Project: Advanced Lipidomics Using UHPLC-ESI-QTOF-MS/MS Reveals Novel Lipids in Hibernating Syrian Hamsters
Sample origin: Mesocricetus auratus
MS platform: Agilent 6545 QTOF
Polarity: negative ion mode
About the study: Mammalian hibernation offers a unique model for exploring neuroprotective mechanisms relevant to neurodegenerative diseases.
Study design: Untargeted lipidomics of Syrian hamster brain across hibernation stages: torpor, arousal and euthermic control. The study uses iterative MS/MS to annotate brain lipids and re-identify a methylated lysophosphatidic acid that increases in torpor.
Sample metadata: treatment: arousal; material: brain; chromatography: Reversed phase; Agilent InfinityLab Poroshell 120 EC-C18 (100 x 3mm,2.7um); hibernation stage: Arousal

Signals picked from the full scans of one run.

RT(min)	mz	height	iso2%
1.21	510.283	4.2e3	8
1.21	494.288	3.4e3	-
1.21	435.238	1.3e3	-
1.21	492.272	1.2e3	-
1.24	167.107	1.5e3	-
1.24	273.222	1.5e3	-
1.26	265.147	3.3e3	-
1.26	289.087	2.4e3	-
1.26	379.246	1.6e3	-
1.26	365.232	1.1e3	-
1.26	185.154	3.4e3	-
1.29	208.098	2.7e3	-
1.31	403.270	1.2e3	-
1.32	219.175	9.8e2	-
1.33	389.255	1.1e3	-
1.36	379.245	2.0e3	-
1.36	395.239	1.5e3	-
1.36	429.297	9.4e2	-
1.41	267.196	1.3e3	-
1.41	309.173	1.2e3	-
1.42	178.972	1.0e3	-
1.43	685.320	1.2e3	-
1.44	299.258	1.7e3	-
1.44	538.314	1.2e3	-
1.45	345.243	5.2e3	-
1.45	415.271	4.0e3	-
1.45	522.320	1.2e3	-
1.45	363.253	1.2e3	-
1.46	321.242	5.2e3	-
1.46	494.288	9.4e2	-
1.47	301.217	2.5e3	-
1.49	271.228	1.9e3	-
1.49	357.207	1.3e3	-
1.50	250.144	1.6e3	-
1.51	124.966	3.2e3	-
1.52	348.262	1.7e3	-
1.53	711.336	1.1e3	-
1.54	257.212	2.1e3	-
1.55	445.296	7.5e3	-
1.56	403.267	9.2e2	-
1.56	269.212	6.9e3	-
1.60	322.246	1.4e3	-
1.61	123.968	4.7e3	-
1.61	347.258	6.2e3	-
1.62	429.298	1.7e3	-
1.62	447.298	1.5e3	-
1.63	568.268	3.3e3	-
1.63	299.256	1.4e3	-
1.65	362.290	1.5e3	-
1.66	433.316	2.8e3	-
1.66	619.288	2.1e3	-
1.66	682.393	1.1e3	-
1.67	225.186	7.8e3	-
1.67	200.954	9.6e2	-
1.68	678.326	1.3e3	-
1.69	445.295	2.4e3	-
1.69	217.002	2.4e3	-
1.70	341.269	3.4e3	-
1.70	555.271	1.3e3	-
1.71	269.212	4.1e3	-
1.72	283.228	3.5e3	-
1.72	366.265	1.1e3	-
1.73	325.274	7.3e3	-
1.73	431.301	6.0e3	-
1.73	347.258	3.6e3	-
1.74	293.178	1.4e3	-
1.74	221.154	1.1e3	-
1.75	410.291	1.0e3	-
1.76	323.259	6.4e3	-
1.76	399.269	2.0e3	-
1.76	178.944	9.3e2	-
1.78	431.312	4.5e3	-
1.78	325.238	1.9e3	-
1.81	594.341	3.4e3	-
1.81	160.934	1.5e3	-
1.81	343.227	2.4e3	-
1.86	271.228	7.2e3	-
1.86	608.356	5.4e3	8
1.86	449.326	4.1e3	-
1.86	690.360	1.1e3	-
1.87	450.262	2.5e3	-
1.87	680.341	1.1e3	-
1.88	101.967	3.0e3	-
1.88	296.231	2.3e3	-
1.88	169.972	1.3e3	-
1.89	392.280	2.2e3	-
1.91	180.940	1.8e3	-
1.91	362.237	1.7e3	-
1.91	417.287	1.1e3	-
1.95	388.283	1.2e3	-
1.96	552.328	2.1e3	-
1.96	552.294	4.3e3	6
1.96	566.309	3.2e3	-
1.96	282.957	1.9e3	-
1.97	342.264	7.6e3	-
1.97	226.943	9.3e2	-
1.98	251.201	3.7e3	-
1.98	373.271	1.0e3	-
2.00	325.217	8.3e3	6
2.00	431.301	4.8e3	-
2.00	364.960	1.2e3	-
2.00	349.274	9.4e2	-
2.01	634.371	1.4e3	-
2.02	239.201	4.4e3	-
2.02	571.288	3.2e3	-
2.02	433.316	1.9e3	-
2.03	524.277	8.0e3	6
2.03	450.262	2.4e3	-
2.04	606.280	1.3e3	-
2.05	522.282	1.7e3	-
2.06	343.246	1.7e3	36
2.06	381.207	1.0e3	-
2.07	626.345	2.2e3	-
2.07	206.936	1.4e3	-
2.07	496.267	1.2e3	-
2.07	228.938	9.3e2	-
2.08	713.351	3.3e3	19
2.10	449.327	2.7e3	-
2.10	352.286	2.0e3	-
2.10	582.281	1.8e3	-
2.10	650.402	1.3e3	-
2.10	664.284	1.0e3	-
2.11	578.309	2.4e3	-
2.11	388.252	2.3e3	-
2.11	367.285	1.8e3	-
2.11	592.325	2.8e3	-
2.13	594.338	9.4e2	-
2.14	102.965	2.0e3	-
2.14	405.286	1.1e3	-
2.15	368.280	3.4e3	-
2.16	602.346	3.7e3	-
2.16	167.975	3.0e3	-
2.16	309.204	1.2e3	-
2.16	606.281	2.4e3	-
2.16	509.288	1.6e3	-
2.16	483.272	1.5e3	-
2.16	299.258	1.4e3	-
2.16	638.331	1.1e3	-
2.17	688.283	1.7e3	-
2.18	624.315	5.6e3	11
2.18	340.285	3.1e3	-
2.18	597.303	2.1e3	-
2.18	506.288	1.9e3	-
2.18	293.211	1.0e3	-
2.20	664.418	2.2e3	-
2.20	646.297	1.7e3	-
2.21	520.304	2.8e3	-
2.21	668.278	9.9e2	-
2.21	225.160	5.9e3	-
2.21	578.345	1.2e3	-
2.22	522.283	6.0e3	-
2.22	544.265	9.8e2	-
2.24	664.283	2.1e3	-
2.24	550.314	1.2e3	-
2.25	582.281	3.5e3	-
2.25	536.299	1.5e3	-
2.26	285.243	1.7e3	-
2.26	265.217	2.0e3	-
2.28	338.268	2.4e3	-
2.30	476.278	1.5e3	-
2.30	340.285	1.1e3	-
2.31	135.030	1.5e3	-
2.32	509.288	4.2e3	-
2.32	431.302	2.1e3	-
2.33	353.305	9.3e2	-
2.35	325.273	2.3e3	-
2.35	323.259	1.5e3	-
2.35	343.248	1.2e3	-
2.35	415.272	9.5e2	-
2.37	335.220	3.9e3	-
2.37	562.314	2.0e3	-
2.37	520.304	1.8e3	-
2.37	151.026	1.6e3	-
2.37	351.200	1.5e3	-
2.37	311.258	1.3e3	-
2.37	353.196	1.1e3	-
2.37	417.222	1.0e3	-
2.38	423.251	3.6e3	-
2.39	366.301	4.7e3	-
2.39	352.286	1.3e3	-
2.40	576.330	2.4e3	-
2.40	229.195	1.5e3	-
2.40	412.211	1.5e3	-
2.40	363.209	1.4e3	36
2.40	301.217	1.4e3	-
2.40	636.349	1.3e3	-
2.41	655.472	7.5e3	11
2.41	425.215	5.3e3	110
2.41	491.239	4.4e3	-
2.41	677.454	2.8e3	-
2.41	1248.233	2.6e3	16
2.41	435.230	2.2e3	-
2.41	573.242	2.1e3	-
2.41	393.242	2.0e3	-
2.41	305.215	2.0e3	-
2.41	553.400	1.9e3	-
2.41	349.214	1.6e3	-
2.41	759.456	1.1e3	-
2.41	666.484	1.1e3	-
2.41	545.210	1.1e3	-
